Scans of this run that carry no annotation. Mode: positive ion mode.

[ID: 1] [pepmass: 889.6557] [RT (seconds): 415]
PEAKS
81.0259,298
99.0740,385
101.0915,415
115.0713,377
117.0877,826
157.1021,553
157.1189,629
175.1322,648
186.1219,922
215.1431,999
233.1743,535
244.1650,892
273.1870,967
302.2102,618
331.2253,357
360.2487,322
389.2563,629
447.2925,812
505.3358,468
563.3746,588
621.4155,593
679.4614,893
737.5027,676
738.5001,326
795.5430,485
853.5883,415
887.5963,710
888.0994,840

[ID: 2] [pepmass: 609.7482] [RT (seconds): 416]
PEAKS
108.0802,37
117.0851,55
137.1087,57
166.1232,49
173.1147,36
175.0876,54
175.1279,124
195.7687,42
203.0947,53
204.0950,41
213.1290,44
232.1219,61
233.1740,56
261.1355,96
262.1348,52
271.8238,37
286.1879,39
328.1816,44
329.6865,38
380.2464,87
390.2485,38
447.2832,40
539.2720,63
563.3737,48
589.3885,40
590.4750,41
593.5726,37
609.7483,999

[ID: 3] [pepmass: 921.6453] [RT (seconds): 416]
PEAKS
117.0878,562
157.0996,303
159.1345,459
175.1323,553
186.1234,406
215.1426,999
233.1719,780
244.1616,368
264.1829,381
273.1878,606
302.2019,365
311.2115,269
331.2289,331
360.2554,481
360.7558,265
389.2533,309
447.3024,693
505.3436,690
563.3768,321
621.4180,393
679.4540,575
737.4925,265
795.5401,300
853.5901,393
854.5818,262
891.6406,350
892.1341,381
892.6363,353

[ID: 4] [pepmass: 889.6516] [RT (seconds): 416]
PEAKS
99.0765,286
101.0925,451
115.0718,395
117.0875,474
157.1048,386
157.1182,462
175.1295,645
186.1233,669
206.1393,319
215.1439,739
233.1747,581
244.1648,999
273.1871,912
302.2087,914
331.2273,629
331.7318,280
360.2498,319
389.2527,543
447.2951,658
505.3400,408
563.3760,783
621.4185,712
679.4581,901
737.5006,597
795.5513,490
853.5833,341
887.5928,394
888.0987,460

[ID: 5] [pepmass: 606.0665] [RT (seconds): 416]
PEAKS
81.0261,460
101.0917,326
108.0805,333
115.0709,286
157.1199,586
174.0697,400
175.1325,453
194.7719,353
213.1209,999
227.2009,979
232.1119,326
233.1093,333
248.1698,333
251.8235,286
319.1784,413
329.1842,460
348.2028,360
365.1433,360
386.2181,393
389.2465,293
439.2910,346
447.2929,440
466.3028,326
503.3307,333
563.3708,340
597.3130,426
603.4850,480
604.4540,393

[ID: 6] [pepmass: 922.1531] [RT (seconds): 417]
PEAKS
99.0782,233
117.0874,552
157.1193,354
175.1314,421
186.1230,482
197.1132,179
215.1431,452
233.1753,678
244.1667,272
270.7090,186
273.1908,999
291.2180,247
302.2062,489
311.2174,191
331.2303,701
360.2489,300
360.7505,193
389.2644,442
389.7722,179
447.2916,200
505.3360,207
563.3741,340
622.4183,242
679.4592,368
737.4979,384
795.5386,296
891.6320,403
892.1284,552

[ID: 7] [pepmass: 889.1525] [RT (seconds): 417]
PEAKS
99.0759,276
101.0919,432
115.0707,245
117.0882,495
157.1030,249
157.1180,216
175.1308,451
186.1231,956
215.1447,861
233.1752,500
244.1663,794
264.1808,216
273.1861,999
302.2083,717
302.7084,230
331.2274,664
389.2569,545
447.2928,514
505.3368,494
563.3763,358
621.4169,599
679.4614,562
680.4615,216
737.5049,472
795.5465,431
796.5502,304
853.5853,374
887.5995,288

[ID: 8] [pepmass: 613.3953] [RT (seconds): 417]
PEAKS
115.0715,108
157.1039,131
169.1878,115
175.1303,124
186.1237,128
191.0212,134
203.0908,151
217.1008,170
217.1217,115
290.1572,160
329.1926,124
337.1063,118
389.2473,121
412.9206,157
423.2061,115
447.2903,118
481.2309,154
541.2708,147
606.8661,124
609.4079,220
609.7481,613
610.0799,999
610.1324,115
610.4206,799
610.7499,328
611.1003,115
611.4857,383
613.4033,370

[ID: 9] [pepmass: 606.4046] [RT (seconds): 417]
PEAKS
117.0860,434
148.0335,341
155.0757,465
174.0701,751
175.0670,380
175.1313,651
193.7690,837
194.1091,550
203.0907,511
213.1199,759
213.7830,844
227.2001,999
232.1172,349
233.1126,418
233.1441,349
233.1729,441
267.1757,472
290.1533,441
291.1506,496
319.1801,643
320.1611,387
357.2026,496
357.7025,372
380.7507,356
387.2290,356
447.2972,604
560.3428,341
603.4393,395

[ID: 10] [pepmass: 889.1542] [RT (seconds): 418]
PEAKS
99.0763,228
101.0908,278
117.0871,739
157.1006,224
157.1194,415
159.1352,274
175.1311,618
186.1222,768
215.1437,638
233.1730,546
244.1653,999
273.1863,974
291.2170,268
302.2085,776
302.7090,271
331.2245,434
360.2490,279
389.2599,308
418.2925,244
447.2918,525
505.3385,592
563.3785,429
564.3807,236
621.4186,550
679.4634,526
737.4999,435
795.5448,389
853.5835,230

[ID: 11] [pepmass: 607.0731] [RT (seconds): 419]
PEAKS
99.0766,457
108.0842,310
142.0645,318
166.1272,441
193.7686,991
194.1112,294
203.0918,364
204.0886,294
213.1192,457
213.7823,488
227.2003,999
228.2015,318
232.1149,596
233.1065,302
233.1711,581
261.1349,565
273.1863,395
291.1546,349
307.2778,287
319.1837,325
329.1796,875
359.1993,318
439.2043,356
440.3115,287
444.2627,364
447.2874,333
599.2668,279
605.4932,294

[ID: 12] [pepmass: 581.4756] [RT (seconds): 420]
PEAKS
97.0969,68
151.1460,50
159.1140,50
167.1394,62
180.9987,72
215.1698,50
223.0663,89
245.2237,68
253.1344,52
263.2364,128
264.2428,76
265.2342,62
271.1078,54
277.1439,50
283.2834,54
296.0542,62
299.2839,54
313.2853,66
318.3243,52
336.2633,56
347.1180,47
545.4585,47
561.4216,52
562.5179,52
564.5384,74
578.6545,204
579.3536,74
581.4786,999

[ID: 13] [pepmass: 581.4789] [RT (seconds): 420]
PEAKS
113.0669,42
117.0855,60
126.1293,43
141.0889,33
211.0926,30
211.9946,48
247.2470,46
253.2536,32
261.1093,35
281.2510,72
282.2900,39
284.1019,40
293.1687,46
330.7893,32
346.3229,32
368.0502,32
397.3658,30
402.2646,35
411.3656,32
413.3631,55
439.3000,36
558.0202,37
578.4192,46
578.4955,69
578.6644,148
579.4087,36
579.6353,47
581.4759,999

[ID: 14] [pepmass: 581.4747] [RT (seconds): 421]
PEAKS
111.1113,47
156.9905,49
187.1183,55
267.1229,60
270.1026,47
280.2612,49
293.1387,68
301.3078,58
324.3228,60
385.3380,45
389.8276,51
395.3615,81
411.3625,62
413.3718,90
423.8842,53
430.3919,53
458.9730,55
467.2537,45
499.9711,47
550.5601,51
558.0130,136
564.4774,51
576.4053,49
578.5067,75
578.6430,58
579.3693,58
579.6722,124
581.4712,999

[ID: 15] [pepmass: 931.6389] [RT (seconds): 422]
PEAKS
115.0697,49
177.1335,41
236.1703,73
255.1410,47
262.7254,35
265.1872,39
302.7047,33
311.1692,34
323.2584,34
409.2652,32
425.1956,36
445.2733,36
464.0262,32
503.3189,66
505.3198,32
506.3513,41
621.4243,34
679.4538,57
737.4932,52
823.1380,35
825.5862,34
851.5646,60
891.0470,34
928.6581,34
929.1663,80
929.6699,84
930.1074,38
931.6414,999

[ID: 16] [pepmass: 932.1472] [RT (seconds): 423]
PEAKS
108.0843,27
171.1049,25
185.1149,30
217.1776,29
337.1081,23
403.2677,24
447.2932,25
447.3488,32
549.4846,22
621.4004,44
653.3033,30
679.4652,74
680.4783,25
701.1087,22
795.5476,30
853.5866,25
865.9656,29
907.6169,26
911.6387,44
920.6474,26
928.1526,68
928.6676,73
929.1640,172
929.6617,120
929.7664,25
930.1771,123
930.6337,574
932.1437,999

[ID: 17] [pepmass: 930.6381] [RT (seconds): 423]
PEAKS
97.0610,43
117.0849,46
175.1310,74
185.1143,51
186.1219,51
214.1392,48
217.1899,45
264.1757,43
273.1801,83
291.2195,64
449.9055,45
505.3375,58
534.8695,45
541.1554,43
561.3538,51
563.3782,112
563.4259,43
591.4247,54
724.4461,46
737.4936,52
738.4921,74
796.5316,58
920.6707,52
923.4742,45
926.6880,58
927.6379,60
928.1716,122
930.6385,999

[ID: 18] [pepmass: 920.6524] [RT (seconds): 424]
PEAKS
87.0403,234
117.0880,367
157.1194,519
175.1324,778
185.1183,221
186.1234,392
215.1431,277
233.1752,271
235.1565,288
244.1637,453
264.1853,288
273.1885,544
302.2087,263
302.7060,434
331.2267,465
389.2613,382
445.2702,284
447.3043,234
505.3451,315
563.3821,261
621.4332,319
679.4599,340
737.4905,259
795.5544,219
853.5781,263
916.6191,870
917.1235,999
917.6224,703

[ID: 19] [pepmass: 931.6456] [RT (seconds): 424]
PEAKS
87.0388,37
117.0860,35
186.1187,16
253.8458,17
311.1853,16
351.7199,17
389.2566,24
445.2785,26
447.2926,47
448.2900,19
488.8491,17
505.3456,31
621.4153,31
677.4611,19
679.4771,20
737.4717,16
737.5096,27
795.5546,42
796.5458,22
853.5695,17
865.0986,18
927.7055,21
928.6592,46
929.0366,17
929.1572,60
929.5917,21
929.6667,57
931.6393,999

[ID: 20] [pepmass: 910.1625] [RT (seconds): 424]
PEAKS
87.0385,198
99.0758,305
101.0905,97
117.0902,250
137.1126,94
158.1205,83
159.1341,112
160.1425,105
166.1245,145
175.1316,999
195.1469,134
204.1503,252
215.1667,200
229.1481,83
233.1736,665
234.1762,224
262.1964,384
291.2209,496
320.2371,283
349.2610,136
367.2695,114
465.3459,99
484.3553,94
504.3770,97
591.3715,92
599.4385,90
657.4980,90
823.5410,114

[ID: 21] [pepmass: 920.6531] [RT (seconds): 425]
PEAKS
81.0255,175
115.0709,349
117.0866,416
157.1027,171
157.1190,222
159.1362,250
175.1297,348
186.1216,401
206.1366,224
215.1460,554
233.1734,377
244.1634,517
273.1863,777
301.1995,292
302.2093,427
302.7134,208
331.2259,279
360.2538,177
360.7456,172
389.2658,184
563.3787,253
621.4177,196
679.4669,326
737.4994,286
853.5856,228
916.6143,908
917.1227,999
917.6281,591

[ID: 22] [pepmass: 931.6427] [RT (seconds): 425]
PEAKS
87.0395,15
157.1191,17
175.1263,14
186.1195,14
215.1453,23
233.1729,22
244.1613,31
302.2077,24
368.2337,13
389.2504,32
426.7797,13
427.3048,16
505.3335,35
621.4207,23
622.4195,19
677.4479,16
737.5156,21
795.5750,24
853.5991,26
854.5815,14
909.6166,14
920.6606,17
928.6608,17
928.8787,19
928.9457,14
929.1628,112
929.6727,126
931.6401,999

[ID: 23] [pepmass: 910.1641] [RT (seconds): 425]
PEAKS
87.0385,381
99.0731,198
108.0822,347
115.0720,282
117.0880,655
137.1034,467
157.1198,514
159.1349,300
175.1299,788
176.1337,224
195.1534,151
204.1542,310
215.1613,170
231.1600,146
233.1743,999
234.1692,167
262.1949,404
271.1963,196
291.2162,694
316.7051,164
320.2403,243
349.2598,303
407.2990,211
417.2493,154
425.3131,172
475.2822,143
483.3549,146
541.3953,164

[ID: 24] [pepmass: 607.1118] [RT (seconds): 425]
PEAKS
87.0378,261
99.0781,222
100.0823,157
101.0905,157
108.0825,445
115.0725,119
116.0796,133
117.0879,999
135.0952,107
137.1020,249
138.1042,110
157.1211,246
159.1409,101
166.1252,240
175.1312,910
194.1050,110
195.1504,86
204.1536,163
233.1749,347
233.2530,113
291.1953,116
291.2183,169
365.1416,130
366.1466,110
367.2679,127
437.2066,92
483.3427,98
605.3263,101

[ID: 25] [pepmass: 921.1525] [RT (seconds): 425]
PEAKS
99.0755,282
101.0917,450
115.0695,370
117.0863,795
157.1178,470
175.1309,548
186.1224,744
206.1378,261
215.1442,909
233.1752,460
244.1654,999
273.1859,815
291.2192,255
302.2125,460
331.2310,461
360.2507,474
389.2528,359
418.2871,256
447.2972,267
476.3342,279
505.3393,323
563.3766,415
621.4254,345
679.4690,342
795.5477,449
917.1247,825
917.6205,619
918.1282,442

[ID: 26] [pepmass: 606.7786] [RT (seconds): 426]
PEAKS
79.0632,100
87.0344,54
99.0803,176
101.0917,100
108.0823,178
115.0677,165
117.0867,999
118.0900,56
137.1042,130
157.1176,65
166.1257,280
175.1303,599
176.1362,57
203.0950,76
233.1739,241
261.2222,59
291.2146,122
291.7188,63
293.1391,63
349.2734,67
364.2354,63
425.3108,111
483.3453,69
485.3234,80
523.3518,83
565.3564,56
601.8282,59
603.4965,74

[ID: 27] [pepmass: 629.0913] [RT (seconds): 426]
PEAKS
117.0871,63
155.0775,70
157.1074,45
166.1275,61
174.0693,67
175.1334,58
186.1192,38
194.1052,68
194.7737,45
203.0899,93
214.1177,43
232.1130,91
233.1086,52
244.1627,38
247.8351,47
271.1641,47
290.1526,51
311.1795,45
350.2037,40
389.2513,71
408.7572,41
496.3355,56
563.3766,70
612.4200,40
613.9709,41
626.0374,73
626.5052,39
629.0916,999

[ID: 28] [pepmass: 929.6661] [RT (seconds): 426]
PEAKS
159.1327,106
175.1329,245
186.1265,298
206.1424,103
215.1448,272
235.1606,144
244.1656,129
302.2089,320
331.2113,136
390.2607,164
445.2791,113
447.2860,204
503.3192,146
505.3373,161
506.3446,113
563.3873,351
621.4194,270
679.4598,194
737.4979,134
795.5452,325
796.5465,111
853.5919,202
854.5907,119
911.0450,116
911.6216,121
927.6826,111
928.1406,113
929.6645,999

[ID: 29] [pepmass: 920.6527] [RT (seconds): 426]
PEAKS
99.0763,344
101.0920,268
117.0877,548
157.1033,290
157.1160,296
159.1351,243
175.1315,758
186.1231,746
215.1473,759
233.1746,436
244.1652,999
273.1866,615
302.2092,432
331.7294,235
360.2508,222
389.2538,306
447.2981,388
505.3404,326
561.3613,237
563.3837,237
621.4202,503
679.4595,463
737.5021,287
795.5506,390
916.6253,418
917.1238,563
917.6168,367
918.1266,314

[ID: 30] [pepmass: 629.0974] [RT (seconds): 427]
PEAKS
101.0933,71
115.0717,75
117.0891,47
157.1252,77
174.0735,80
175.1312,55
193.7721,199
194.1037,64
195.8035,46
203.0909,60
213.7881,63
232.1142,43
233.1148,109
233.1730,88
244.1706,52
249.0427,48
273.1887,58
305.0803,42
329.1814,63
351.2389,49
357.2010,92
415.2463,55
438.2819,82
447.2838,67
467.3062,47
481.2267,79
621.4191,99
629.0930,999

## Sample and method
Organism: Homo sapiens
MS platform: maXis
Clinical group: healthy
Material: skin
Title: DrugMetabolism
